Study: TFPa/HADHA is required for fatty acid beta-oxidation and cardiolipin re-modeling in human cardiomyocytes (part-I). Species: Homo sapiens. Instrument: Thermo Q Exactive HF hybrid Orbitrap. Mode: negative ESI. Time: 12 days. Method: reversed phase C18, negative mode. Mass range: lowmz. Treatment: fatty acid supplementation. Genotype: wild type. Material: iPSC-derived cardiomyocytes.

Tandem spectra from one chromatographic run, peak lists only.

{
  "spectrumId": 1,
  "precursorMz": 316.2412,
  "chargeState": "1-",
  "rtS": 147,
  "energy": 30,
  "productMz": [108.8522, 150.9109, 184.0439, 214.8833],
  "y": [15, 15, 19, 100]
}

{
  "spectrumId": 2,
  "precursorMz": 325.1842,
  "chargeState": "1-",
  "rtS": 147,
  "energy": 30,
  "productMz": [161.0098, 178.9071, 183.0117, 184.0203, 325.1845],
  "y": [2, 1, 4, 1, 100]
}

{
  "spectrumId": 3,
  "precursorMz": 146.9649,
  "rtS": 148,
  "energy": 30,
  "productMz": [71.8015, 98.1431, 104.5572, 110.7559],
  "y": [87, 92, 84, 100]
}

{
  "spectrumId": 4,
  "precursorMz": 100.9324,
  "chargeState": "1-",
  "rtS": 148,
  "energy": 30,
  "productMz": [83.9297, 100.9324],
  "y": [1, 100]
}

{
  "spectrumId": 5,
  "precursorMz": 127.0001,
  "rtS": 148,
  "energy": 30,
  "productMz": [108.4497],
  "y": [100]
}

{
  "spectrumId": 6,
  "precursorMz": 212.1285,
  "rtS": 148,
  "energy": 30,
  "productMz": [92.0493, 136.0426, 141.0006, 146.0966, 148.1122, 156.0116],
  "y": [29, 26, 30, 46, 100, 19]
}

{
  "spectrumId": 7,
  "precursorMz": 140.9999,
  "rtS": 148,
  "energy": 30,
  "productMz": [141.0191, 141.0450],
  "y": [100, 43]
}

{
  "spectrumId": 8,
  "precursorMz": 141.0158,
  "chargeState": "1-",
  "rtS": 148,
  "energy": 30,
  "productMz": [83.9158, 85.9369, 114.0082, 141.0193],
  "y": [16, 19, 22, 100]
}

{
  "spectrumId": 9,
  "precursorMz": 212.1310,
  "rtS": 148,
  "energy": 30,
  "productMz": [92.0493, 134.0270, 136.0429, 141.0005, 146.0965, 148.1122, 156.0115],
  "y": [32, 6, 23, 27, 46, 100, 17]
}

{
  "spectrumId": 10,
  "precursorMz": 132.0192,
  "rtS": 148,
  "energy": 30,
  "productMz": [74.0794, 77.0132, 91.0288, 121.1188, 121.8920],
  "y": [17, 100, 37, 22, 18]
}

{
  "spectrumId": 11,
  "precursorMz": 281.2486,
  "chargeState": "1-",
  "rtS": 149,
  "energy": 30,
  "productMz": [70.3103, 214.6703, 281.2486],
  "y": [1, 2, 100]
}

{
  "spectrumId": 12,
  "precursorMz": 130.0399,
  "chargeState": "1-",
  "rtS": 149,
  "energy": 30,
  "productMz": [89.0133, 130.0400],
  "y": [44, 100]
}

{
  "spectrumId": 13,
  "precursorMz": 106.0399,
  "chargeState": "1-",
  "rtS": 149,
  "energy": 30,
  "productMz": [90.0092, 92.6872, 106.0399],
  "y": [3, 2, 100]
}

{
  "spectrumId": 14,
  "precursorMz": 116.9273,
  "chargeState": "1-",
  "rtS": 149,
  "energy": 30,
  "productMz": [90.0083, 99.9246, 116.9272],
  "y": [2, 21, 100]
}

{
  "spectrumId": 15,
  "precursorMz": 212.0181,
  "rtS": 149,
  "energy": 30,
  "productMz": [92.0493, 134.0271, 136.0426, 141.0004, 146.0964, 148.1122, 156.0114],
  "y": [29, 6, 20, 28, 45, 100, 22]
}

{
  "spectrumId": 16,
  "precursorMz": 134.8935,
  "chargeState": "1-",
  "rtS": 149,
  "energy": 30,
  "productMz": [90.8962, 99.3576, 116.4256, 134.8936],
  "y": [1, 1, 1, 100]
}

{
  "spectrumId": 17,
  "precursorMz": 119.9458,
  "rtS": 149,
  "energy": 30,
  "productMz": [74.7916],
  "y": [100]
}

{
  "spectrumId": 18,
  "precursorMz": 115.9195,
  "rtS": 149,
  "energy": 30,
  "productMz": [89.0131, 99.9246, 115.9193],
  "y": [77, 19, 100]
}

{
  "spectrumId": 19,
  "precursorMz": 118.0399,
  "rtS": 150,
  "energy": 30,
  "productMz": [91.0290, 100.9246, 118.0398],
  "y": [63, 71, 100]
}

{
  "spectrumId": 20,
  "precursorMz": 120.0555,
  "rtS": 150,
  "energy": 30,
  "productMz": [120.0188, 120.0555],
  "y": [8, 100]
}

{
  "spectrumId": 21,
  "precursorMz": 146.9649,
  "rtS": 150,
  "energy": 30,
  "productMz": [92.6786, 140.0830, 144.6192],
  "y": [82, 100, 84]
}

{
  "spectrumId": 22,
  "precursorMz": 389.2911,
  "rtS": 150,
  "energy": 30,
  "productMz": [116.9719, 118.9685, 173.1696, 219.9055, 224.9331, 306.9326],
  "y": [70, 58, 71, 60, 100, 66]
}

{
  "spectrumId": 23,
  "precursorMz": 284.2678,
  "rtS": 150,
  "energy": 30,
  "productMz": [71.0654, 117.9153, 119.9456, 178.9098, 192.7794, 222.9578, 284.2679],
  "y": [1, 1, 1, 4, 1, 1, 100]
}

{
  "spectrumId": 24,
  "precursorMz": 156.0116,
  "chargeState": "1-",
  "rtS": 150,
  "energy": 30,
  "productMz": [92.0493, 129.0444, 156.0115],
  "y": [40, 2, 100]
}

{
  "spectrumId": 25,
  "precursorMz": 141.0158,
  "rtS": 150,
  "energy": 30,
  "productMz": [114.0086, 121.9022, 141.0196],
  "y": [23, 25, 100]
}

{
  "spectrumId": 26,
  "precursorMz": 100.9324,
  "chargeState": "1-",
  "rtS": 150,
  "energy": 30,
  "productMz": [99.9246, 100.9324, 100.9666],
  "y": [75, 100, 2]
}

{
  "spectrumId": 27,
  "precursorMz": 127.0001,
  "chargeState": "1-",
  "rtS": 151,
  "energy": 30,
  "productMz": [70.7950, 81.5384, 109.5578],
  "y": [100, 94, 95]
}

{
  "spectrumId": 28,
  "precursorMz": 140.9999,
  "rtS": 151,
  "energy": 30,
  "productMz": [71.6422, 73.7898, 114.0085],
  "y": [54, 61, 100]
}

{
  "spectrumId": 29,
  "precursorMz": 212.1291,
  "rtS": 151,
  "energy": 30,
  "productMz": [92.0493, 134.0272, 136.0425, 141.0005, 146.0965, 148.1122, 156.0114],
  "y": [31, 6, 20, 28, 45, 100, 22]
}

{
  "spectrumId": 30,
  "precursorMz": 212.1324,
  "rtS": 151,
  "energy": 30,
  "productMz": [92.0493, 134.0269, 136.0426, 141.0005, 146.0965, 148.1122, 156.0115],
  "y": [29, 6, 22, 27, 48, 100, 19]
}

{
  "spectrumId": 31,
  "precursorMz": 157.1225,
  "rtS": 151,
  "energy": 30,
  "productMz": [98.9380, 113.9251, 130.0403, 157.1225],
  "y": [30, 100, 10, 79]
}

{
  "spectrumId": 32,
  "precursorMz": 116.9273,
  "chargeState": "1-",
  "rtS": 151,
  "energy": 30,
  "productMz": [90.0083, 99.9246, 116.9272],
  "y": [2, 20, 100]
}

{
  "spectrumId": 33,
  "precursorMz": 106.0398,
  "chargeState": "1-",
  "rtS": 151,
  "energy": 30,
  "productMz": [71.2036, 79.0287, 106.0399],
  "y": [3, 3, 100]
}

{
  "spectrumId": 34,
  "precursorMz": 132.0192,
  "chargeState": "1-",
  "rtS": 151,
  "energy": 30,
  "productMz": [77.0131, 91.0289, 117.0468],
  "y": [100, 87, 46]
}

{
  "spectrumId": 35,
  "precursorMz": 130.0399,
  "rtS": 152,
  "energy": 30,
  "productMz": [79.0776, 89.0133, 130.0402],
  "y": [9, 17, 100]
}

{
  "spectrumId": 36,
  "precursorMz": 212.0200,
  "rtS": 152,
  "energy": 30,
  "productMz": [92.0493, 136.0427, 141.0006, 146.0965, 148.1122, 156.0115],
  "y": [30, 24, 31, 43, 100, 19]
}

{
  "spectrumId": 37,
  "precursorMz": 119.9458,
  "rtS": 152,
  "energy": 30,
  "productMz": [93.0688],
  "y": [100]
}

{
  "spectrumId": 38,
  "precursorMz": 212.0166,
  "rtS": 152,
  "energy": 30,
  "productMz": [92.0493, 134.0268, 136.0426, 141.0005, 146.0964, 148.1122, 156.0114, 212.0131],
  "y": [28, 6, 20, 30, 43, 100, 21, 8]
}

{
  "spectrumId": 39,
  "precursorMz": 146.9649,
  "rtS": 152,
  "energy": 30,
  "productMz": [73.3872, 115.8076, 116.7662],
  "y": [83, 100, 100]
}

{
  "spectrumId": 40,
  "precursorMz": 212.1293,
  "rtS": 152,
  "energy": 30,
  "productMz": [92.0493, 134.0266, 136.0426, 141.0005, 146.0965, 148.1122, 156.0117],
  "y": [27, 5, 18, 26, 42, 100, 19]
}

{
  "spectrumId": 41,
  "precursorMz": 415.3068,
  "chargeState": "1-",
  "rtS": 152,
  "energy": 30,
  "productMz": [203.3916, 219.1840, 221.7158, 224.0856, 263.5952, 355.7726],
  "y": [52, 100, 43, 48, 48, 50]
}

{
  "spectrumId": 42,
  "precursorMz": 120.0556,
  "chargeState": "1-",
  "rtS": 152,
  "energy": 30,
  "productMz": [89.0291, 115.0591, 120.0556],
  "y": [5, 5, 100]
}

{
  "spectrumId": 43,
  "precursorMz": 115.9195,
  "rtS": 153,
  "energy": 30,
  "productMz": [89.0133, 99.9246, 115.9194],
  "y": [64, 15, 100]
}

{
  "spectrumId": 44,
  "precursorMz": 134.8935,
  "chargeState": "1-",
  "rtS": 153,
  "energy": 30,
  "productMz": [80.5460, 97.0408, 106.1764, 120.2422, 134.8936],
  "y": [2, 2, 2, 2, 100]
}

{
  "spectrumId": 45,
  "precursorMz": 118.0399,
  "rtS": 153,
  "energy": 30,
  "productMz": [91.0289, 100.9247, 118.0401],
  "y": [75, 57, 100]
}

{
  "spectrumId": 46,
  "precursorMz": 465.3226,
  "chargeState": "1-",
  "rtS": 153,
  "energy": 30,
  "productMz": [73.1194, 75.3331, 155.2576, 220.7248, 346.2279],
  "y": [50, 63, 60, 100, 63]
}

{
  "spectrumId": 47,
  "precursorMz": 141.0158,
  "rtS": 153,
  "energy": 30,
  "productMz": [94.8941, 114.0088, 141.0191],
  "y": [25, 23, 100]
}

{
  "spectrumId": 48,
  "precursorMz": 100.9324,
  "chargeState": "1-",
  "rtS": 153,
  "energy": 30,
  "productMz": [99.9246, 100.9323],
  "y": [79, 100]
}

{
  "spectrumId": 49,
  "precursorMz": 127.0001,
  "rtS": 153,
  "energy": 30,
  "productMz": [70.2381],
  "y": [100]
}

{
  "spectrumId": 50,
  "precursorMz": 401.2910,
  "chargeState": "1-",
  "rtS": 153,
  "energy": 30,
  "productMz": [70.0760, 75.2164, 88.7097, 204.3179, 220.7273, 232.4789, 310.5486],
  "y": [91, 87, 95, 87, 100, 82, 83]
}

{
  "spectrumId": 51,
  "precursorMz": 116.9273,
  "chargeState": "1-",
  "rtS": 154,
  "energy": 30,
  "productMz": [90.0084, 99.9246, 116.9272],
  "y": [3, 24, 100]
}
